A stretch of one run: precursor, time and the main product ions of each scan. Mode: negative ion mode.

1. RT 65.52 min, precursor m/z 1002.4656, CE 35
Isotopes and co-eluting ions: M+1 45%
masses = [308.1874, 606.4249, 646.4274, 659.0818, 671.0668, 675.4495, 701.0514, 774.1948, 818.4620, 840.6023, 917.4885, 926.9375, 930.5164, 940.3419, 957.2701, 958.2201, 973.0901, 983.8577, 984.6323, 985.8923]
heights = [100, 7, 3, 4, 6, 10, 11, 5, 4, 3, 3, 6, 20, 13, 6, 6, 5, 22, 4, 11]

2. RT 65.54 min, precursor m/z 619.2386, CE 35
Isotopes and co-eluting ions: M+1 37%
masses = [194.2385, 244.2207, 269.0861, 288.9922, 310.0800, 409.1694, 410.2469, 453.4120, 462.2654, 464.5494, 482.3558, 489.4686, 503.2952, 515.4440, 521.5070, 527.3174, 528.2044, 531.3121, 532.9588, 535.5721, 543.3262, 551.0405, 557.3671, 559.5159, 563.2948, 568.9352, 572.5366, 574.2410, 575.3588, 583.7672, 586.3122, 587.6400, 591.3621, 599.8232, 600.5318, 601.5416]
heights = [7, 14, 12, 10, 8, 12, 33, 47, 29, 21, 13, 9, 13, 9, 12, 7, 18, 35, 24, 15, 26, 8, 29, 10, 24, 7, 6, 71, 100, 20, 12, 54, 18, 18, 30, 87]

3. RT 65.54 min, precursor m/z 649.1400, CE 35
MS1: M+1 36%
masses = [191.1009, 459.3372, 536.7481, 549.0901, 561.5499, 575.4068, 577.5176, 604.0414, 605.2104, 606.3056, 607.0896, 608.2824, 614.3274, 629.0639, 631.6491]
heights = [4, 3, 4, 4, 7, 4, 6, 12, 46, 100, 3, 5, 4, 15, 18]

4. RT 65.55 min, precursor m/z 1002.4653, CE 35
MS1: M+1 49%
masses = [283.2332, 308.0645, 446.8788, 553.5823, 606.1551, 794.1691, 955.8721, 957.7832, 975.3912, 983.6891, 984.4071, 985.4302, 992.9158]
heights = [3, 100, 3, 6, 3, 4, 11, 13, 9, 4, 11, 14, 6]

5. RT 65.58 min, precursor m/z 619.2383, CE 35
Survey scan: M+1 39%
masses = [220.9296, 295.1464, 301.1694, 309.2425, 343.2743, 345.3728, 349.3937, 396.1537, 410.1451, 428.1893, 448.3271, 454.2212, 455.3312, 460.3650, 463.3451, 471.3339, 473.2559, 513.0714, 521.3930, 530.1592, 535.1013, 545.4739, 547.5381, 557.2672, 561.4179, 573.2621, 574.1962, 575.1888, 575.8007, 582.7626, 583.4866, 590.3759, 596.3308, 600.4544, 601.4852, 607.2660]
heights = [10, 17, 21, 28, 21, 25, 20, 18, 52, 11, 9, 34, 61, 9, 14, 11, 71, 23, 43, 100, 15, 41, 10, 10, 17, 43, 15, 77, 33, 35, 14, 28, 19, 34, 63, 20]

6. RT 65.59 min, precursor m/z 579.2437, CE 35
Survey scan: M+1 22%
masses = [242.9504, 271.0958, 379.1885, 383.2527, 406.2985, 430.1863, 521.1454, 533.2982, 535.4050, 543.2253, 556.4068, 561.3930, 563.1745, 569.4142]
heights = [3, 5, 7, 25, 3, 3, 4, 6, 100, 3, 3, 3, 4, 6]

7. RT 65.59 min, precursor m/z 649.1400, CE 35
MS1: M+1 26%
masses = [273.2149, 319.3275, 391.1896, 476.4448, 482.9958, 521.5899, 527.5508, 531.5797, 590.4880, 604.3463, 605.5756, 606.3298, 607.3419, 618.3684, 631.0694]
heights = [4, 4, 4, 8, 4, 9, 3, 4, 6, 12, 23, 100, 5, 9, 6]

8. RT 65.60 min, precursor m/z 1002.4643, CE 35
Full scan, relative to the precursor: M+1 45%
masses = [308.1786, 346.2226, 365.1516, 400.1262, 425.2282, 517.5428, 571.4910, 724.1415, 849.9307, 870.0641, 920.8597, 939.4318, 974.5605, 985.8660]
heights = [100, 4, 6, 3, 7, 20, 8, 15, 27, 5, 7, 5, 4, 5]

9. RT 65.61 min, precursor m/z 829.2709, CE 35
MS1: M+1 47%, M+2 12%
masses = [431.0749, 697.3734, 807.0585, 810.8547]
heights = [3, 100, 4, 3]

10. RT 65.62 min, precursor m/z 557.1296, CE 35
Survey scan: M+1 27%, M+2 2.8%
masses = [513.1682]
heights = [100]

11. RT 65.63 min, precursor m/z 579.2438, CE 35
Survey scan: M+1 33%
masses = [277.0629, 284.8168, 382.0904, 383.2568, 485.3377, 491.4337, 532.8148, 533.5801, 535.3839, 550.5141]
heights = [3, 4, 7, 14, 3, 3, 5, 6, 100, 5]

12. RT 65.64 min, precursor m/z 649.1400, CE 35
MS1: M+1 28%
masses = [191.1919, 210.8980, 272.0095, 320.1453, 351.2425, 387.9917, 445.4010, 479.3969, 490.6747, 497.3469, 583.4077, 603.3497, 604.4011, 605.3926, 606.3495, 618.9365, 631.3035, 632.3837]
heights = [11, 8, 4, 4, 5, 3, 4, 5, 10, 6, 5, 6, 31, 42, 100, 10, 8, 30]

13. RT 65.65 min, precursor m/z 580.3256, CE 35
masses = [520.4484, 536.2589]
heights = [100, 10]

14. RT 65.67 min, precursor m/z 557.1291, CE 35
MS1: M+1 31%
masses = [513.2441]
heights = [100]

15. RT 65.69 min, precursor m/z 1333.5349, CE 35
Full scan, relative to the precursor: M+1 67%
masses = [995.6141, 1206.6589, 1207.4800, 1288.8757]
heights = [45, 100, 30, 23]

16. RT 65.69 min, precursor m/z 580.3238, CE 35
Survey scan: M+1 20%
masses = [520.3840, 536.2734]
heights = [100, 4]

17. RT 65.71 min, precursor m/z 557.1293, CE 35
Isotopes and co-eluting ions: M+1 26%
masses = [513.2557]
heights = [100]

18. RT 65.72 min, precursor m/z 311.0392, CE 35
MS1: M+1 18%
masses = [229.0789, 293.3037]
heights = [100, 3]

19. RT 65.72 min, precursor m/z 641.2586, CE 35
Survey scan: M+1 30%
masses = [545.3736, 565.2816, 595.0843, 596.4335, 597.3620, 609.3734, 623.3770]
heights = [4, 55, 9, 3, 10, 100, 4]

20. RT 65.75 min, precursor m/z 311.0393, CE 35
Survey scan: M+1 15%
masses = [229.1082]
heights = [100]

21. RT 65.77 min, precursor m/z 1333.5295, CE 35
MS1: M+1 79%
masses = [657.1294, 675.4436, 865.6513, 1203.9170]
heights = [52, 52, 64, 100]

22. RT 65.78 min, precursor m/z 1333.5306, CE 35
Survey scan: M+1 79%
masses = [1119.5271, 1160.8430, 1167.8308, 1303.8685, 1310.6368]
heights = [17, 45, 12, 100, 30]

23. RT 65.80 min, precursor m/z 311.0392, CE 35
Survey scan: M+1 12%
masses = [229.0887]
heights = [100]

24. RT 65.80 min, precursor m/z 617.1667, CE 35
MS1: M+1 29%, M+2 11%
masses = [409.3009, 427.2916, 453.3281, 471.3781, 472.1988, 572.3553, 573.3781, 581.2682, 599.4177]
heights = [100, 3, 52, 15, 4, 8, 63, 4, 13]

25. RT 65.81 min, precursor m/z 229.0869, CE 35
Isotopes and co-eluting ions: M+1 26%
masses = [174.0056, 211.1826]
heights = [100, 3]

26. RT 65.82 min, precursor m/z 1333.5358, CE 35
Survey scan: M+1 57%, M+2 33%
masses = [794.8680, 890.8146, 1019.7301, 1084.1633]
heights = [26, 70, 26, 100]

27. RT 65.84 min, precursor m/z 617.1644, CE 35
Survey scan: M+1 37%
masses = [289.1029, 409.1593, 453.2703, 470.3503, 471.2534, 573.2684, 599.3356]
heights = [4, 100, 44, 4, 9, 66, 9]

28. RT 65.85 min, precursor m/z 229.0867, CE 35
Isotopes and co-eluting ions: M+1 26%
masses = [173.9711, 211.1437, 214.0446]
heights = [100, 4, 4]

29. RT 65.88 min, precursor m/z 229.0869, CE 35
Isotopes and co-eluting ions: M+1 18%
masses = [173.9864]
heights = [100]

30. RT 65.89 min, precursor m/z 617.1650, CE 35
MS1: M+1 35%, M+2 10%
masses = [307.1763, 409.1741, 453.2681, 471.3738, 573.3448, 598.4221, 599.2557]
heights = [5, 100, 41, 11, 70, 4, 8]

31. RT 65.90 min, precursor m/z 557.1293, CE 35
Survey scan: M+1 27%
masses = [350.2991, 472.2509, 514.1424]
heights = [4, 4, 100]

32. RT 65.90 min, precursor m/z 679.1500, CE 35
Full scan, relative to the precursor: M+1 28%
masses = [635.3038]
heights = [100]

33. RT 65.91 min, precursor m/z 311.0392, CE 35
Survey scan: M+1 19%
masses = [229.0928, 230.0982, 293.2323]
heights = [47, 100, 5]

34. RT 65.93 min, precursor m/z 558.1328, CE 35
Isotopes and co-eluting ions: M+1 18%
masses = [472.2268, 514.0797]
heights = [5, 100]

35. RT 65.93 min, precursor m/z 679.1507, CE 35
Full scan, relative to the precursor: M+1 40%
masses = [632.4516, 634.0598, 635.3290, 661.3483]
heights = [3, 4, 100, 3]

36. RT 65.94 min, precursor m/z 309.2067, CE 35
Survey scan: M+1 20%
masses = [171.0638, 221.2116, 229.0999, 239.2699, 273.2249, 291.2328]
heights = [15, 8, 100, 37, 16, 87]

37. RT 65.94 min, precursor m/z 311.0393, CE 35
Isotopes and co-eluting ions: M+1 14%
masses = [229.0721, 230.0840, 293.2764]
heights = [100, 88, 6]

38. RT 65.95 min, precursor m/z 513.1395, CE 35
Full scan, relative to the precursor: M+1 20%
masses = [163.0092, 187.0868, 278.1757, 325.2028, 330.0413, 349.2081, 367.1116, 425.3294, 466.9828, 469.0540, 484.1173, 493.2996]
heights = [32, 7, 3, 14, 4, 100, 5, 5, 4, 37, 3, 3]

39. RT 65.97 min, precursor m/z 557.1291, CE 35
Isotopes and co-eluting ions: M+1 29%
masses = [514.1837, 539.8209]
heights = [100, 5]

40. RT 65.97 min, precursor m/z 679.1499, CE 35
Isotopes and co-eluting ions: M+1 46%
masses = [635.2613]
heights = [100]

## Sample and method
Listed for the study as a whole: Petroselinum crispum, blank sample
Mass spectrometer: LTQ-FT (Thermo Fisher Scientific)
Run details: organism: Petroselinum crispum; cultivar: Paramount; tissue: shoot; treatment: cultivation shelf grown, 34S labeled
Title: LC-MS analysis of parsley
Accession: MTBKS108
